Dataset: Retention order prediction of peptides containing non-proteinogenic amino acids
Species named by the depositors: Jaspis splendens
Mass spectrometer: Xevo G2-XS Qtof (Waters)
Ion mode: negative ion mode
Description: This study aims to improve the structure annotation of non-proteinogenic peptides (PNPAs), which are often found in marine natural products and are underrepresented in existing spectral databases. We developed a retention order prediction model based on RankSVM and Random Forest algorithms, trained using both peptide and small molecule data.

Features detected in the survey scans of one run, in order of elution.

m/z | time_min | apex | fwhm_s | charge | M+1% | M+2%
724.203 | 2.78 | 3.7e2 | 2 | 1 | 39 | -
723.210 | 2.78 | 3.4e2 | 1 | - | - | -
703.198 | 2.78 | 2.3e2 | 1 | - | - | -
145.930 | 2.78 | 3.3e2 | 1 | - | - | -
723.708 | 2.79 | 4.4e2 | 3 | - | - | -
145.927 | 2.79 | 2.5e2 | 1 | - | - | -
101.943 | 2.79 | 2.3e2 | 1 | - | - | -
722.702 | 2.79 | 3.1e2 | 1 | - | - | -
146.937 | 2.80 | 2.6e2 | 1 | - | - | -
722.729 | 2.80 | 2.2e2 | 2 | - | - | -
723.207 | 2.80 | 2.4e2 | 1 | - | - | -
101.939 | 2.80 | 2.7e2 | 1 | - | - | -
116.927 | 2.81 | 2.2e2 | 1 | - | - | -
145.935 | 2.81 | 3.7e2 | 2 | - | - | -
702.699 | 2.81 | 2.6e2 | 1 | - | - | -
145.933 | 2.83 | 3.9e2 | 3 | - | - | -
702.710 | 2.83 | 2.5e2 | 2 | - | - | -
702.732 | 2.83 | 3.1e2 | 1 | - | - | -
235.929 | 2.83 | 2.9e2 | 1 | - | - | -
723.217 | 2.84 | 2.7e2 | 1 | - | - | -
116.932 | 2.84 | 3.6e2 | 1 | - | - | -
101.940 | 2.84 | 3.5e2 | 1 | - | - | -
702.723 | 2.85 | 2.2e2 | 1 | - | - | -
145.928 | 2.86 | 3.6e2 | 1 | - | - | -
235.926 | 2.87 | 3.4e2 | 1 | - | - | -
102.948 | 2.87 | 2.4e2 | 4 | - | - | -
702.214 | 2.87 | 2.9e2 | 1 | - | - | -
146.944 | 2.89 | 2.3e2 | 1 | - | - | -
702.225 | 2.89 | 2.6e2 | 1 | - | - | -
145.931 | 2.89 | 4.5e2 | 1 | - | - | -
700.722 | 2.90 | 2.6e2 | 2 | - | - | -
145.936 | 2.90 | 3.1e2 | 1 | - | - | -
146.936 | 2.90 | 2.7e2 | 1 | - | - | -
702.212 | 2.90 | 2.4e2 | 1 | - | - | -
701.705 | 2.91 | 3.1e2 | 1 | - | - | -
235.922 | 2.92 | 3.2e2 | 1 | - | - | -
701.722 | 2.92 | 2.2e2 | 1 | - | - | -
145.927 | 2.93 | 3.0e2 | 1 | - | - | -
702.203 | 2.93 | 3.0e2 | 1 | - | - | -
146.935 | 2.93 | 2.7e2 | 1 | - | - | -
146.940 | 2.93 | 3.2e2 | 1 | - | - | -
701.723 | 2.94 | 3.4e2 | 1 | - | - | -
700.709 | 2.95 | 3.6e2 | 1 | 2 | 73 | -
101.941 | 2.95 | 3.1e2 | 1 | - | - | -
145.926 | 2.95 | 3.5e2 | 1 | - | - | -
235.925 | 2.95 | 2.6e2 | 1 | - | - | -
700.719 | 2.96 | 3.7e2 | 1 | - | - | -
116.929 | 2.97 | 2.3e2 | 3 | - | - | -
145.931 | 2.97 | 3.0e2 | 1 | - | - | -
701.705 | 3.00 | 2.2e2 | 2 | - | - | -
131.074 | 3.00 | 2.3e2 | 1 | - | - | -
629.672 | 3.02 | 3.8e2 | 1 | - | - | -
146.944 | 3.02 | 2.5e2 | 1 | - | - | -
101.940 | 3.03 | 2.4e2 | 2 | - | - | -
235.924 | 3.03 | 2.4e2 | 1 | - | - | -
145.932 | 3.03 | 5.8e2 | 2 | - | - | -
235.926 | 3.04 | 2.8e2 | 1 | - | - | -
247.069 | 3.04 | 3.2e2 | 1 | - | - | -
116.928 | 3.05 | 2.2e2 | 2 | - | - | -
101.940 | 3.07 | 3.1e2 | 3 | - | - | -
102.950 | 3.07 | 2.2e2 | 1 | - | - | -
541.208 | 3.09 | 4.5e2 | 1 | 2 | 66 | -
702.211 | 3.09 | 2.6e2 | 1 | - | - | -
235.926 | 3.09 | 3.0e2 | 2 | - | - | -
279.093 | 3.09 | 2.4e2 | 1 | - | - | -
102.949 | 3.10 | 2.4e2 | 2 | - | - | -
567.174 | 3.10 | 2.2e2 | 1 | - | - | -
1131.464 | 3.10 | 2.6e2 | 1 | - | - | -
542.219 | 3.10 | 3.8e2 | 1 | - | - | -
567.163 | 3.10 | 3.7e2 | 1 | 1 | 57 | -
1086.458 | 3.10 | 3.1e2 | 2 | - | - | -
1118.414 | 3.11 | 4.9e2 | 1 | 1 | 72 | -
1135.358 | 3.11 | 2.7e2 | 3 | 1 | 79 | -
1016.467 | 3.11 | 2.2e2 | 2 | - | - | -
542.209 | 3.11 | 4.2e2 | 1 | - | - | -
1086.415 | 3.11 | 2.6e2 | 1 | - | - | -
1131.428 | 3.11 | 4.9e2 | 1 | 1 | 46 | -
568.178 | 3.11 | 2.5e2 | 1 | - | - | -
1228.372 | 3.11 | 2.3e2 | 1 | - | - | -
1118.383 | 3.11 | 2.2e2 | 1 | - | - | -
1119.389 | 3.12 | 2.9e2 | 1 | - | - | -
1182.350 | 3.12 | 2.8e2 | 1 | 1 | 63 | 13
542.230 | 3.12 | 3.6e2 | 1 | - | - | -
1120.391 | 3.12 | 3.2e2 | 3 | - | - | -
1137.354 | 3.12 | 2.5e2 | 2 | 1 | 23 | -
1118.435 | 3.12 | 4.2e2 | 2 | 1 | 52 | -
145.937 | 3.12 | 3.2e2 | 2 | - | - | -
1108.886 | 3.12 | 2.9e2 | 2 | 2 | 78 | -
1182.374 | 3.12 | 2.7e2 | 2 | - | - | -
1119.407 | 3.13 | 4.6e2 | 2 | - | - | -
1109.879 | 3.13 | 3.2e2 | 2 | - | - | -
1131.428 | 3.13 | 3.6e2 | 2 | - | - | -
542.234 | 3.16 | 2.8e2 | 1 | - | - | -
542.217 | 3.16 | 4.8e2 | 1 | - | - | -
643.321 | 3.16 | 2.8e2 | 0 | - | - | -
541.204 | 3.17 | 3.2e2 | 1 | - | - | -
146.939 | 3.18 | 2.2e2 | 1 | - | - | -
541.724 | 3.18 | 3.8e2 | 1 | - | - | -
235.925 | 3.18 | 3.1e2 | 1 | - | - | -
101.940 | 3.18 | 2.6e2 | 1 | - | - | -
145.927 | 3.19 | 3.0e2 | 2 | - | - | -
567.179 | 3.19 | 2.2e2 | 1 | 2 | 44 | -
146.937 | 3.20 | 2.4e2 | 1 | - | - | -
101.939 | 3.21 | 2.2e2 | 2 | - | - | -
1130.407 | 3.21 | 2.4e2 | 0 | - | - | -
1129.429 | 3.21 | 5.4e2 | 2 | - | - | -
145.932 | 3.22 | 3.5e2 | 2 | - | - | -
1044.404 | 3.22 | 2.8e2 | 1 | - | - | -
1129.450 | 3.23 | 4.2e2 | 1 | - | - | -
1130.437 | 3.23 | 2.3e2 | 1 | - | - | -
695.231 | 3.23 | 2.3e2 | 1 | - | - | -
1084.470 | 3.24 | 3.5e2 | 1 | - | - | -
116.932 | 3.24 | 2.2e2 | 1 | - | - | -
145.935 | 3.24 | 2.2e2 | 1 | - | - | -
643.336 | 3.24 | 4.1e2 | 1 | - | - | -
101.941 | 3.24 | 2.4e2 | 2 | - | - | -
1128.416 | 3.24 | 5.3e2 | 2 | - | - | -
695.207 | 3.24 | 2.3e2 | 2 | 1 | 68 | -
146.942 | 3.24 | 2.4e2 | 1 | - | - | -
1084.413 | 3.25 | 4.6e2 | 1 | 1 | 42 | -
540.702 | 3.25 | 2.8e2 | 1 | - | - | -
116.927 | 3.25 | 3.6e2 | 2 | - | - | -
541.214 | 3.25 | 3.5e2 | 1 | - | - | -
695.219 | 3.25 | 3.3e2 | 0 | - | - | -
145.938 | 3.25 | 2.6e2 | 1 | - | - | -
629.346 | 3.25 | 3.5e2 | 1 | 1 | 27 | -
116.924 | 3.25 | 2.4e2 | 1 | - | - | -
1129.434 | 3.26 | 2.8e2 | 1 | 1 | 87 | -
145.930 | 3.26 | 4.2e2 | 1 | - | - | -
1128.440 | 3.27 | 5.1e2 | 2 | - | - | -
235.925 | 3.27 | 2.4e2 | 1 | - | - | -
1082.391 | 3.27 | 3.8e2 | 1 | - | - | -
540.709 | 3.28 | 3.6e2 | 2 | 1 | 46 | -
541.221 | 3.28 | 3.2e2 | 1 | - | - | -
1084.472 | 3.28 | 2.3e2 | 1 | - | - | -
102.945 | 3.29 | 2.3e2 | 1 | - | - | -
1129.443 | 3.29 | 5.1e2 | 1 | 1 | 18 | -
1128.466 | 3.29 | 3.4e2 | 1 | - | - | -
541.198 | 3.29 | 2.6e2 | 1 | - | - | -
1128.430 | 3.30 | 3.7e2 | 1 | - | - | -
235.927 | 3.30 | 2.3e2 | 2 | - | - | -
145.934 | 3.30 | 4.4e2 | 1 | - | - | -
540.717 | 3.30 | 4.0e2 | 1 | - | - | -
541.212 | 3.31 | 2.3e2 | 1 | - | - | -
541.716 | 3.31 | 3.0e2 | 1 | - | - | -
1084.415 | 3.31 | 3.4e2 | 1 | - | - | -
762.415 | 3.31 | 2.2e2 | 0 | 1 | 59 | -
102.949 | 3.32 | 3.0e2 | 2 | - | - | -
145.929 | 3.32 | 4.2e2 | 3 | - | - | -
1083.467 | 3.32 | 3.6e2 | 1 | - | - | -
540.708 | 3.32 | 3.2e2 | 1 | - | - | -
1128.451 | 3.32 | 3.1e2 | 1 | - | - | -
541.715 | 3.32 | 3.0e2 | 1 | - | - | -
116.926 | 3.33 | 2.2e2 | 4 | - | - | -
1083.425 | 3.33 | 4.5e2 | 1 | - | - | -
145.924 | 3.33 | 2.8e2 | 1 | - | - | -
541.210 | 3.34 | 3.4e2 | 1 | - | - | -
1083.463 | 3.34 | 2.6e2 | 0 | - | - | -
101.942 | 3.34 | 2.8e2 | 1 | - | - | -
1082.451 | 3.34 | 3.6e2 | 1 | - | - | -
146.938 | 3.34 | 2.3e2 | 1 | - | - | -
540.720 | 3.35 | 5.0e2 | 1 | - | - | -
1084.417 | 3.35 | 2.6e2 | 1 | - | - | -
1082.420 | 3.36 | 5.4e2 | 1 | - | - | -
102.947 | 3.36 | 3.2e2 | 1 | - | - | -
235.927 | 3.36 | 2.6e2 | 1 | - | - | -
1083.437 | 3.36 | 3.7e2 | 2 | 1 | 66 | -
1083.399 | 3.36 | 2.5e2 | 1 | - | - | -
917.324 | 3.36 | 3.6e2 | 0 | - | - | -
145.938 | 3.37 | 2.2e2 | 1 | - | - | -
540.705 | 3.37 | 2.3e2 | 1 | - | - | -
931.352 | 3.38 | 4.1e2 | 1 | 1 | 89 | -
1047.438 | 3.38 | 2.2e2 | 2 | - | - | -
1018.280 | 3.39 | 3.6e2 | 1 | - | - | -
1036.275 | 3.39 | 2.5e2 | 1 | - | - | -
953.297 | 3.39 | 5.7e2 | 1 | - | - | -
970.257 | 3.39 | 3.1e2 | 1 | - | - | -
1046.415 | 3.39 | 5.6e2 | 1 | - | - | -
932.313 | 3.39 | 5.5e2 | 1 | 1 | 22 | -
1836.676 | 3.39 | 4.6e2 | 1 | - | - | -
1018.269 | 3.40 | 5.8e2 | 2 | 1 | 47 | -
1836.742 | 3.40 | 3.8e2 | 1 | - | - | -
955.307 | 3.40 | 3.2e2 | 1 | - | - | -
947.317 | 3.40 | 2.8e2 | 1 | 1 | 31 | -
1016.324 | 3.40 | 2.5e2 | 0 | - | - | -
1047.461 | 3.40 | 2.3e2 | 1 | - | - | -
954.343 | 3.40 | 2.9e2 | 1 | - | - | -
1404.018 | 3.40 | 2.8e2 | 1 | - | - | -
966.325 | 3.40 | 3.2e2 | 2 | - | - | -
943.798 | 3.40 | 3.0e2 | 3 | - | - | -
1062.269 | 3.40 | 2.5e2 | 1 | - | - | -
116.931 | 3.40 | 2.5e2 | 1 | - | - | -
1403.486 | 3.40 | 2.3e2 | 1 | - | - | -
1376.523 | 3.41 | 3.4e2 | 1 | 2 | 98 | -
1035.253 | 3.41 | 2.6e2 | 1 | - | - | -
915.338 | 3.41 | 4.8e2 | 1 | 1 | 63 | -
933.341 | 3.41 | 4.8e2 | 3 | - | - | -
1036.273 | 3.41 | 3.2e2 | 1 | - | - | -
1377.005 | 3.41 | 2.4e2 | 1 | - | - | -
931.376 | 3.41 | 2.2e2 | 1 | - | - | -
965.359 | 3.41 | 3.5e2 | 1 | - | - | -
947.336 | 3.41 | 3.4e2 | 1 | - | - | -
1838.686 | 3.41 | 2.9e2 | 2 | - | - | -
971.277 | 3.41 | 2.4e2 | 1 | - | - | -
1838.744 | 3.42 | 2.2e2 | 0 | - | - | -
921.333 | 3.42 | 5.1e2 | 1 | - | - | -
954.334 | 3.42 | 3.0e2 | 1 | - | - | -
899.333 | 3.42 | 5.5e2 | 2 | - | - | -
916.357 | 3.42 | 2.3e2 | 1 | - | - | -
921.358 | 3.43 | 4.9e2 | 1 | - | - | -
954.320 | 3.43 | 4.8e2 | 1 | 1 | 87 | -
1018.292 | 3.43 | 3.9e2 | 1 | - | - | -
1019.276 | 3.43 | 3.0e2 | 2 | - | - | -
915.310 | 3.43 | 2.6e2 | 1 | - | - | -
933.362 | 3.43 | 2.5e2 | 1 | - | - | -
1082.402 | 3.43 | 2.3e2 | 1 | 1 | 53 | -
965.332 | 3.44 | 5.0e2 | 1 | - | - | -
954.354 | 3.44 | 3.8e2 | 1 | - | - | -
1035.264 | 3.44 | 2.3e2 | 1 | - | - | -
955.335 | 3.44 | 2.5e2 | 1 | - | - | -
1016.269 | 3.45 | 3.8e2 | 1 | - | - | -
1016.242 | 3.45 | 2.3e2 | 1 | - | - | -
145.929 | 3.47 | 2.9e2 | 1 | - | - | -
920.337 | 3.47 | 2.2e2 | 1 | - | - | -
116.929 | 3.48 | 2.4e2 | 4 | - | - | -
1082.439 | 3.48 | 2.7e2 | 1 | 1 | 40 | -
145.930 | 3.49 | 2.9e2 | 1 | - | - | -
145.933 | 3.50 | 2.7e2 | 1 | - | - | -
116.928 | 3.53 | 3.0e2 | 1 | - | - | -
145.928 | 3.56 | 3.1e2 | 1 | - | - | -
101.939 | 3.57 | 2.8e2 | 1 | - | - | -
116.925 | 3.58 | 3.8e2 | 1 | - | - | -
145.930 | 3.59 | 4.0e2 | 2 | - | - | -
116.931 | 3.59 | 3.0e2 | 1 | - | - | -
394.001 | 3.60 | 2.4e2 | 0 | - | - | -
377.014 | 3.60 | 2.2e2 | 1 | - | - | -
145.934 | 3.60 | 2.4e2 | 2 | - | - | -
376.996 | 3.60 | 2.5e2 | 1 | - | - | -
377.007 | 3.61 | 2.2e2 | 1 | - | - | -
421.995 | 3.62 | 2.7e2 | 0 | - | - | -
232.089 | 3.63 | 2.6e2 | 1 | - | - | -
554.290 | 3.63 | 2.6e2 | 3 | - | - | -
1109.564 | 3.63 | 2.1e2 | 0 | - | - | -
145.928 | 3.64 | 2.7e2 | 3 | - | - | -
116.924 | 3.67 | 2.2e2 | 2 | - | - | -
231.071 | 3.67 | 3.2e2 | 3 | - | - | -
101.941 | 3.67 | 2.6e2 | 4 | - | - | -
1109.581 | 3.68 | 2.8e2 | 1 | - | - | -
145.929 | 3.70 | 3.4e2 | 2 | - | - | -
145.933 | 3.71 | 3.0e2 | 3 | - | - | -
231.074 | 3.71 | 2.7e2 | 1 | - | - | -
116.928 | 3.72 | 3.7e2 | 1 | - | - | -
116.933 | 3.74 | 2.4e2 | 1 | - | - | -
146.938 | 3.74 | 2.4e2 | 1 | - | - | -
145.935 | 3.74 | 2.4e2 | 1 | - | - | -
101.939 | 3.75 | 2.2e2 | 1 | - | - | -
116.928 | 3.77 | 2.9e2 | 2 | - | - | -
146.938 | 3.77 | 2.3e2 | 2 | - | - | -
116.926 | 3.77 | 3.0e2 | 1 | - | - | -
116.933 | 3.79 | 2.4e2 | 1 | - | - | -
116.929 | 3.79 | 2.3e2 | 1 | - | - | -
101.940 | 3.80 | 2.5e2 | 1 | - | - | -
116.925 | 3.80 | 2.5e2 | 1 | - | - | -
116.933 | 3.81 | 2.3e2 | 1 | - | - | -
145.925 | 3.84 | 2.9e2 | 1 | - | - | -
102.948 | 3.84 | 2.3e2 | 2 | - | - | -
186.112 | 3.86 | 2.2e2 | 1 | - | - | -
116.933 | 3.86 | 2.5e2 | 1 | - | - | -
101.942 | 3.87 | 2.3e2 | 1 | - | - | -
145.930 | 3.87 | 4.7e2 | 1 | - | - | -
116.930 | 3.88 | 2.6e2 | 1 | - | - | -
352.852 | 3.90 | 2.5e2 | 1 | - | - | -
145.929 | 3.91 | 3.5e2 | 2 | - | - | -
145.933 | 3.91 | 4.1e2 | 2 | - | - | -
101.942 | 3.91 | 3.1e2 | 1 | - | - | -
145.091 | 3.91 | 2.4e2 | 0 | - | - | -
235.931 | 3.91 | 2.3e2 | 2 | - | - | -
116.925 | 3.92 | 2.4e2 | 1 | - | - | -
101.941 | 3.94 | 2.3e2 | 1 | - | - | -
116.929 | 3.95 | 3.8e2 | 4 | - | - | -
145.931 | 3.95 | 3.4e2 | 0 | - | - | -
102.946 | 3.95 | 2.7e2 | 1 | - | - | -
116.933 | 3.95 | 3.0e2 | 1 | - | - | -
145.087 | 3.97 | 2.4e2 | 1 | - | - | -
116.932 | 3.98 | 2.5e2 | 1 | - | - | -
145.087 | 3.99 | 2.8e2 | 1 | - | - | -
145.928 | 4.00 | 3.1e2 | 2 | - | - | -
235.927 | 4.01 | 2.3e2 | 0 | - | - | -
145.934 | 4.02 | 2.7e2 | 1 | - | - | -
101.942 | 4.02 | 2.3e2 | 1 | - | - | -
431.109 | 4.04 | 2.9e2 | 1 | - | - | -
146.937 | 4.05 | 2.6e2 | 1 | - | - | -
431.092 | 4.05 | 2.2e2 | 2 | - | - | -
145.931 | 4.06 | 3.5e2 | 1 | - | - | -
145.927 | 4.06 | 3.0e2 | 1 | - | - | -
145.084 | 4.07 | 2.4e2 | 2 | - | - | -
173.081 | 4.08 | 3.2e2 | 1 | - | - | -
145.931 | 4.09 | 3.3e2 | 3 | - | - | -
116.930 | 4.09 | 3.5e2 | 2 | - | - | -
116.924 | 4.11 | 3.0e2 | 1 | - | - | -
102.949 | 4.11 | 2.6e2 | 1 | - | - | -
101.939 | 4.12 | 2.2e2 | 2 | - | - | -
146.937 | 4.13 | 2.4e2 | 1 | - | - | -
102.950 | 4.15 | 2.6e2 | 1 | - | - | -
145.932 | 4.15 | 3.1e2 | 3 | - | - | -
101.937 | 4.15 | 2.3e2 | 1 | - | - | -
101.943 | 4.19 | 2.7e2 | 2 | - | - | -
795.467 | 4.19 | 3.7e2 | 2 | - | - | -
145.089 | 4.20 | 2.7e2 | 1 | - | - | -
145.927 | 4.20 | 4.1e2 | 1 | - | - | -
235.923 | 4.22 | 2.4e2 | 1 | - | - | -
795.457 | 4.22 | 5.2e2 | 3 | 1 | 37 | -
795.493 | 4.23 | 3.0e2 | 1 | - | - | -
688.839 | 4.23 | 2.2e2 | 3 | 2 | 51 | -
795.483 | 4.24 | 3.1e2 | 1 | - | - | -
796.474 | 4.24 | 2.2e2 | 2 | - | - | -
689.359 | 4.24 | 3.0e2 | 1 | - | - | -
116.925 | 4.25 | 2.5e2 | 1 | - | - | -
145.938 | 4.25 | 2.6e2 | 1 | - | - | -
695.875 | 4.29 | 4.0e2 | 1 | - | - | -
1406.742 | 4.30 | 4.2e2 | 0 | - | - | -
145.932 | 4.30 | 2.3e2 | 3 | - | - | -
116.925 | 4.30 | 3.7e2 | 1 | - | - | -
703.357 | 4.30 | 5.7e2 | 1 | 2 | 46 | -
145.929 | 4.30 | 4.2e2 | 2 | - | - | -
794.462 | 4.30 | 2.7e2 | 1 | - | - | -
1392.701 | 4.30 | 3.4e2 | 1 | - | - | -
696.857 | 4.31 | 5.0e2 | 1 | 2 | 46 | -
1406.730 | 4.31 | 3.4e2 | 2 | 1 | 72 | -
1392.717 | 4.32 | 2.3e2 | 1 | - | - | -
1407.714 | 4.32 | 3.1e2 | 1 | - | - | -
703.856 | 4.32 | 3.7e2 | 2 | - | - | -
1392.698 | 4.32 | 3.1e2 | 1 | - | - | -
722.807 | 4.33 | 2.6e2 | 1 | - | - | -
696.847 | 4.34 | 3.8e2 | 2 | - | - | -
146.938 | 4.34 | 2.3e2 | 2 | - | - | -
145.937 | 4.34 | 2.6e2 | 1 | - | - | -
696.839 | 4.34 | 2.6e2 | 1 | - | - | -
702.897 | 4.35 | 2.4e2 | 1 | - | - | -
696.360 | 4.35 | 5.5e2 | 1 | - | - | -
145.928 | 4.35 | 4.9e2 | 1 | - | - | -
695.866 | 4.35 | 3.5e2 | 1 | - | - | -
695.840 | 4.35 | 3.3e2 | 1 | - | - | -
703.875 | 4.36 | 4.3e2 | 1 | - | - | -
116.932 | 4.36 | 2.6e2 | 2 | - | - | -
145.932 | 4.38 | 3.7e2 | 1 | - | - | -
703.847 | 4.38 | 3.4e2 | 1 | - | - | -
1406.739 | 4.38 | 3.0e2 | 1 | - | - | -
235.926 | 4.39 | 2.8e2 | 1 | - | - | -
1407.712 | 4.39 | 2.3e2 | 1 | - | - | -
697.362 | 4.39 | 2.5e2 | 1 | - | - | -
696.380 | 4.41 | 4.1e2 | 0 | - | - | -
1393.690 | 4.41 | 2.3e2 | 1 | 1 | 82 | -
116.927 | 4.42 | 3.9e2 | 2 | - | - | -
101.940 | 4.42 | 2.3e2 | 1 | - | - | -
1393.708 | 4.42 | 5.8e2 | 3 | - | - | -
146.938 | 4.43 | 2.4e2 | 1 | - | - | -
1394.712 | 4.43 | 2.8e2 | 1 | - | - | -
1393.748 | 4.44 | 2.7e2 | 0 | - | - | -
116.930 | 4.44 | 3.8e2 | 1 | - | - | -
704.358 | 4.45 | 4.9e2 | 0 | - | - | -
145.931 | 4.45 | 2.7e2 | 1 | - | - | -
742.858 | 4.45 | 2.5e2 | 2 | 2 | 113 | -
116.928 | 4.46 | 2.8e2 | 2 | - | - | -
146.935 | 4.46 | 2.2e2 | 1 | - | - | -
704.392 | 4.46 | 3.7e2 | 1 | - | - | -
729.323 | 4.46 | 3.0e2 | 1 | - | - | -
696.842 | 4.46 | 4.9e2 | 1 | 2 | 45 | -
704.847 | 4.46 | 3.2e2 | 0 | - | - | -
1394.730 | 4.47 | 4.0e2 | 1 | - | - | -
145.925 | 4.47 | 2.4e2 | 1 | - | - | -
731.828 | 4.47 | 3.5e2 | 1 | - | - | -
710.852 | 4.47 | 3.1e2 | 2 | - | - | -
730.815 | 4.47 | 2.4e2 | 2 | - | - | -
729.308 | 4.47 | 5.8e2 | 1 | - | - | -
1393.743 | 4.47 | 3.0e2 | 2 | - | - | -
730.831 | 4.48 | 3.7e2 | 2 | 2 | 47 | -
736.827 | 4.48 | 2.8e2 | 1 | 2 | 74 | -
145.933 | 4.48 | 2.6e2 | 1 | - | - | -
1506.639 | 4.48 | 2.3e2 | 3 | - | - | -
696.864 | 4.48 | 3.0e2 | 2 | - | - | -
711.353 | 4.49 | 2.6e2 | 1 | - | - | -
116.930 | 4.49 | 3.2e2 | 1 | - | - | -
1422.726 | 4.49 | 3.1e2 | 3 | 1 | 70 | -
711.878 | 4.49 | 2.3e2 | 1 | - | - | -
1422.759 | 4.49 | 3.6e2 | 1 | 1 | 42 | -
730.307 | 4.50 | 3.4e2 | 1 | - | - | -
696.353 | 4.50 | 4.9e2 | 1 | - | - | -
729.328 | 4.50 | 4.8e2 | 2 | 1 | 72 | -
695.832 | 4.50 | 2.6e2 | 1 | - | - | -
1409.720 | 4.50 | 5.3e2 | 2 | - | - | -
705.373 | 4.51 | 2.8e2 | 1 | - | - | -
116.927 | 4.51 | 2.7e2 | 1 | - | - | -
1408.789 | 4.51 | 4.1e2 | 1 | - | - | -
696.845 | 4.51 | 3.6e2 | 1 | - | - | -
730.822 | 4.51 | 5.0e2 | 2 | - | - | -
1409.774 | 4.51 | 2.5e2 | 2 | 1 | 52 | -
1420.770 | 4.52 | 5.3e2 | 2 | - | - | -
711.373 | 4.52 | 3.4e2 | 1 | - | - | -
704.853 | 4.52 | 3.8e2 | 1 | - | - | -
